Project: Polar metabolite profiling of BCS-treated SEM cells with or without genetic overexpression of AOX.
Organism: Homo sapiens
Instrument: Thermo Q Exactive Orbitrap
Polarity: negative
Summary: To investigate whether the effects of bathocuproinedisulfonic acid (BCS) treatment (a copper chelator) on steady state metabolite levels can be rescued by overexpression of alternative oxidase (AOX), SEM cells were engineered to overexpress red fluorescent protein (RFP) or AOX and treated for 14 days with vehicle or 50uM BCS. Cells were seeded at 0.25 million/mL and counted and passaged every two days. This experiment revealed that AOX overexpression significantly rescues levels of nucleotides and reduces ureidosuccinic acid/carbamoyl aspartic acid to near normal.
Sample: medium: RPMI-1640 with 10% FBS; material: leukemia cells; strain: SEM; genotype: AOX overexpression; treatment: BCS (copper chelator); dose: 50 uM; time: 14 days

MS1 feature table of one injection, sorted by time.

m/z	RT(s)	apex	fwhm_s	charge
441.050	703	8.9e4	11	-
129.019	704	8.8e5	5	-
427.054	704	1.2e5	7	-
100.988	704	1.1e5	12	-
154.003	704	6.0e4	29	-
321.008	705	1.7e5	10	1
175.033	705	9.1e4	6	-
432.985	705	6.9e4	6	-
617.957	705	5.3e4	11	1
307.011	707	1.2e5	6	-
281.015	707	1.4e5	17	-
118.041	707	1.1e5	145	-
148.955	707	1.1e5	9	-
175.017	707	8.8e4	11	-
277.018	707	8.6e4	8	-
288.949	708	1.1e6	9	-
121.029	708	7.3e5	9	-
210.972	708	6.3e5	12	-
220.939	708	4.2e5	7	-
200.965	708	3.2e5	11	-
287.953	708	2.8e5	9	-
366.927	708	2.6e5	9	1
110.970	708	2.0e5	9	-
209.976	708	1.6e5	14	-
166.975	708	1.4e5	9	-
289.949	708	1.2e5	9	-
273.006	708	1.1e5	6	-
128.968	708	8.5e4	11	-
312.943	708	7.7e4	10	-
365.931	708	7.4e4	6	-
298.917	708	6.3e4	6	-
202.941	708	5.4e4	8	-
213.077	708	5.0e4	35	-
265.020	710	4.3e5	18	-
270.939	710	2.0e5	12	-
290.947	710	1.1e5	9	1
348.917	710	9.6e4	9	1
175.019	710	8.3e4	9	-
269.943	710	7.1e4	9	-
278.998	710	5.9e4	25	-
88.991	710	5.1e4	6	-
309.964	711	6.9e4	14	1
588.076	711	1.7e5	11	-
611.148	711	1.5e5	13	1
137.036	711	9.1e4	43	-
211.134	711	5.9e4	51	-
266.023	711	4.9e4	17	-
129.019	713	8.8e5	9	-
452.082	713	1.4e5	10	1
617.155	713	1.3e5	10	1
198.954	713	7.7e4	41	-
213.149	713	6.1e4	124	-
123.999	715	1.1e6	26	-
96.960	715	4.4e5	6	-
154.003	715	7.4e4	8	-
208.937	715	5.3e4	11	-
138.970	716	1.3e5	6	-
200.174	716	7.2e4	146	-
239.129	716	5.5e4	3	-
173.045	716	4.9e4	51	-
118.942	718	1.9e5	14	-
204.999	718	1.2e5	18	-
261.073	718	1.1e5	10	-
247.057	718	7.0e4	9	-
409.043	719	3.6e5	13	1
112.988	719	3.6e5	9	-
216.909	719	3.2e5	9	-
391.033	719	2.2e5	12	1
197.913	719	1.3e5	14	-
408.046	719	1.1e5	11	-
252.915	719	6.9e4	6	-
317.936	719	6.9e4	10	-
153.990	719	6.8e4	9	-
398.968	719	5.5e4	12	-
392.052	719	5.2e4	8	-
408.059	719	5.0e4	11	-
194.928	721	3.8e5	9	-
108.004	721	2.7e5	69	-
272.992	721	2.0e5	8	-
463.004	721	1.4e5	6	-
142.015	721	1.3e5	15	-
116.983	721	9.9e4	31	-
174.938	721	9.8e4	9	-
492.932	721	7.3e4	6	-
390.036	721	7.2e4	11	-
98.956	721	7.1e4	9	-
172.025	721	5.4e4	15	-
397.968	722	5.5e4	9	-
111.009	722	7.8e5	23	-
186.004	722	2.8e5	14	-
392.904	722	6.3e4	13	1
602.907	723	1.1e5	9	1
375.038	723	8.5e4	6	-
359.043	723	8.3e4	3	-
294.974	723	5.3e4	8	-
129.019	724	9.6e5	6	-
216.015	724	7.8e5	12	-
365.036	724	5.1e5	11	1
124.016	724	5.1e5	11	-
251.962	724	3.9e5	14	2
123.009	724	2.9e5	12	-
125.024	724	2.7e5	11	-
93.001	724	9.1e4	150	-
177.092	724	9.0e4	145	-
293.051	724	7.9e4	11	-
381.048	724	7.5e4	15	-
135.971	724	5.9e4	12	-
504.930	725	8.3e5	14	1
402.995	725	2.3e5	15	1
442.017	725	2.2e5	14	1
363.037	725	7.3e4	13	-
170.028	725	5.7e4	28	-
493.945	726	5.2e4	10	2
143.108	727	8.7e5	12	-
106.996	727	7.9e5	37	-
351.057	727	1.7e5	12	1
78.959	727	9.4e4	11	-
526.911	727	7.7e4	13	-
112.999	727	7.6e4	18	-
191.010	727	7.0e4	6	-
520.908	727	6.8e4	11	-
145.087	727	6.0e4	15	-
113.036	727	5.8e4	17	-
96.009	727	5.5e4	49	-
450.948	727	5.3e4	6	-
89.024	728	8.6e5	90	-
372.971	728	2.8e5	13	1
167.037	728	4.9e4	14	-
371.975	730	6.6e4	14	-
87.009	730	3.8e5	244	-
112.988	730	3.1e5	32	-
294.994	730	2.3e5	13	1
290.967	730	1.7e5	12	1
169.123	730	6.4e4	23	-
211.098	730	6.3e4	9	-
102.020	730	5.7e4	9	-
207.015	731	2.2e5	14	-
212.989	731	1.5e5	12	-
415.955	731	1.1e5	17	-
293.997	731	7.3e4	10	-
153.092	731	6.2e4	37	-
172.142	731	5.9e4	49	-
237.871	731	4.9e4	5	-
108.004	733	1.0e6	8	-
163.025	733	1.7e5	18	-
205.160	733	1.3e5	170	-
339.993	733	6.4e4	12	-
414.971	733	5.1e4	13	-
459.905	733	4.9e4	25	-
154.048	734	1.1e5	5	-
411.996	734	6.8e4	11	-
236.998	734	6.4e4	5	-
338.989	736	6.9e5	15	-
197.914	736	7.3e5	8	-
215.977	736	1.7e5	11	-
129.030	736	1.4e5	32	-
201.981	736	1.2e5	9	-
221.082	736	7.5e4	6	-
227.093	736	7.0e4	6	-
227.021	736	5.5e4	5	-
227.166	736	5.0e4	5	-
228.205	736	4.9e4	5	-
605.073	736	4.8e4	5	-
197.973	738	7.9e5	14	-
153.990	738	5.6e5	12	-
197.907	738	1.9e5	9	-
123.994	738	1.4e5	6	-
298.047	738	1.1e5	23	-
143.035	738	1.0e5	15	-
275.013	738	8.6e4	6	-
240.871	738	8.1e4	6	-
305.051	738	7.4e4	5	-
489.968	738	5.3e4	3	-
197.912	739	1.1e6	5	-
197.970	739	3.8e5	12	-
200.994	739	2.4e5	15	-
604.070	739	1.4e5	11	-
170.995	739	1.4e5	23	-
360.971	739	1.2e5	11	-
249.170	739	9.7e4	8	-
291.160	739	9.0e4	5	-
277.056	739	8.3e4	12	-
333.047	739	7.9e4	21	1
239.129	739	7.2e4	5	-
540.855	739	6.4e4	5	-
396.001	740	1.1e5	18	-
136.994	741	8.2e5	15	-
198.002	741	8.0e5	15	-
198.066	741	3.2e5	8	-
153.946	741	2.9e5	9	-
107.991	741	2.7e5	17	-
229.959	741	2.4e5	32	-
247.009	741	2.4e5	9	-
154.985	741	2.3e5	15	-
368.999	741	1.3e5	12	-
639.941	741	1.2e5	13	-
421.962	741	6.1e4	5	-
418.963	742	9.1e5	15	1
458.902	742	3.0e5	26	-
251.470	742	3.0e5	12	-
